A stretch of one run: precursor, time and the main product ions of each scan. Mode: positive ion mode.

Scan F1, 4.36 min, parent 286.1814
[
  (130.0643 39)
  (132.0446 43)
  (144.0451 24)
  (145.0510 50)
  (146.0586 108)
  (147.0661 21)
  (154.0645 19)
  (156.0806 84)
  (158.0590 229)
  (159.0671 485)
  (160.0725 104)
  (162.0540 205)
  (172.0742 214)
  (173.0804 39)
  (174.0552 86)
  (175.0612 148)
  (176.0688 87)
  (183.0675 246)
  (184.0748 607)
  (185.0793 147)
  (186.0804 64)
  (188.0708 92)
  (196.0778 23)
  (197.0831 41)
  (198.0911 627)
  (199.0957 132)
  (202.0849 19)
  (210.0847 21)
  (212.1038 73)
  (213.1066 25)
  (226.1205 53)
  (240.1395 110)
  (254.1532 29)
  (268.1677 56)
  (284.2014 39)
  (286.1804 999)
]

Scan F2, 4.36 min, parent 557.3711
[
  (149.0248 48)
  (159.0712 41)
  (162.0516 33)
  (211.0956 54)
  (220.9227 45)
  (268.1674 53)
  (270.1864 984)
  (271.1869 125)
  (272.1983 507)
  (273.2069 125)
  (274.2193 35)
  (284.2045 38)
  (285.1725 35)
  (286.1794 999)
  (287.1846 220)
  (288.1961 373)
  (289.2001 139)
  (292.2016 31)
  (297.2135 35)
  (298.2144 54)
  (334.1308 40)
  (344.1913 68)
  (436.0294 48)
  (479.2314 35)
]

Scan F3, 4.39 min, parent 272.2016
[
  (158.0599 14)
  (159.0674 245)
  (160.0712 47)
  (168.0793 29)
  (169.0841 7)
  (170.0616 5)
  (172.0748 172)
  (173.0794 40)
  (175.0607 16)
  (184.0748 237)
  (185.0798 126)
  (186.0887 59)
  (187.0888 5)
  (188.0705 9)
  (198.0906 22)
  (200.1073 7)
  (270.1865 330)
  (272.2019 999)
]

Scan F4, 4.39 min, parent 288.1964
[
  (116.0515 12)
  (130.0649 14)
  (143.0703 17)
  (144.0425 12)
  (146.0606 34)
  (147.0674 14)
  (156.0755 12)
  (158.0645 34)
  (159.0673 282)
  (160.0715 31)
  (162.0537 84)
  (172.0763 80)
  (173.0799 27)
  (174.0609 11)
  (175.0611 175)
  (176.0669 17)
  (177.0709 20)
  (183.0674 38)
  (184.0724 98)
  (185.0805 19)
  (186.0854 83)
  (187.0871 13)
  (188.0694 60)
  (189.0773 17)
  (198.0910 56)
  (199.0963 26)
  (200.0701 14)
  (202.0890 14)
  (212.1114 20)
  (213.1116 24)
  (214.1191 19)
  (215.1218 10)
  (226.1231 16)
  (270.1819 19)
  (286.1810 154)
  (288.1957 999)
]

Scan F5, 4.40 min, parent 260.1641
[
  (107.0721 47)
  (132.0746 32)
  (146.0593 48)
  (147.0702 53)
  (159.0711 31)
  (162.0515 43)
  (173.0739 40)
  (174.0564 24)
  (175.0618 606)
  (176.0759 23)
  (186.0518 158)
  (187.0565 44)
  (188.0748 118)
  (189.0814 31)
  (191.0796 31)
  (200.0651 33)
  (201.1054 43)
  (202.0853 35)
  (257.3185 31)
  (258.1543 73)
  (260.1635 999)
]

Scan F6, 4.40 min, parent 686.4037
[
  (69.0638 98)
  (270.1810 999)
  (271.1884 310)
  (272.1982 773)
  (272.9062 55)
  (273.1958 61)
  (274.1846 70)
  (294.1879 87)
  (349.2117 90)
  (416.3305 75)
  (437.2012 55)
  (601.3484 67)
]

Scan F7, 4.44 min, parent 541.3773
[
  (184.0724 10)
  (185.0828 30)
  (270.1848 999)
  (271.1881 160)
  (272.1997 463)
  (273.2067 44)
  (331.8853 11)
]

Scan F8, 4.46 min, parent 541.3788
[
  (270.1854 633)
  (271.1876 91)
  (272.2016 999)
  (273.2036 118)
]

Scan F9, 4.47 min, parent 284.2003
[
  (103.0479 91)
  (130.0679 64)
  (131.0657 64)
  (145.0520 86)
  (147.0703 72)
  (158.0614 188)
  (159.0697 669)
  (160.0684 172)
  (167.0723 78)
  (168.0872 81)
  (171.0672 81)
  (172.0786 416)
  (174.0568 153)
  (175.0612 548)
  (184.0756 419)
  (185.1089 91)
  (186.0595 532)
  (187.0526 81)
  (187.8771 81)
  (188.0787 118)
  (189.0848 161)
  (198.0886 379)
  (200.1014 220)
  (210.0873 99)
  (212.1005 105)
  (214.0884 59)
  (228.1437 78)
  (240.1397 54)
  (241.1488 75)
  (268.1764 115)
  (282.1878 78)
  (284.2008 999)
]

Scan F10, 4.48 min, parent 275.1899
[
  (147.0689 15)
  (159.0674 222)
  (160.0725 150)
  (161.0718 12)
  (172.0766 176)
  (173.0791 106)
  (174.0834 20)
  (175.0631 35)
  (272.2018 506)
  (273.2055 999)
]

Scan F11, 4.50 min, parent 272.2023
[
  (158.0617 8)
  (159.0679 264)
  (160.0702 51)
  (168.0804 20)
  (172.0747 147)
  (173.0793 31)
  (174.0860 5)
  (175.0614 7)
  (184.0753 147)
  (185.0805 76)
  (186.0896 31)
  (187.0905 6)
  (198.0930 13)
  (270.1864 220)
  (272.2024 999)
]

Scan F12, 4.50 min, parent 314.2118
[
  (72.0025 71)
  (130.0680 67)
  (132.0456 53)
  (141.9976 49)
  (143.0706 56)
  (146.0596 69)
  (158.0553 60)
  (159.0665 229)
  (160.0733 318)
  (162.0518 60)
  (172.0775 220)
  (173.0910 87)
  (174.0868 58)
  (175.0674 125)
  (176.0762 49)
  (183.0767 47)
  (184.0769 205)
  (185.0831 69)
  (186.0933 171)
  (188.0735 176)
  (197.0797 73)
  (198.0893 127)
  (199.1016 93)
  (202.0899 45)
  (203.0880 105)
  (210.0968 80)
  (214.0793 73)
  (216.1029 56)
  (224.1084 60)
  (229.1753 78)
  (230.1220 49)
  (258.2196 47)
  (286.1749 78)
  (296.1985 100)
  (312.2178 56)
  (314.2099 999)
]

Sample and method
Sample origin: Pseudomonas aeruginosa
Instrument: microTOF LC
Strain: PA14
Extract: ethyl acetate/methanol
Genotype: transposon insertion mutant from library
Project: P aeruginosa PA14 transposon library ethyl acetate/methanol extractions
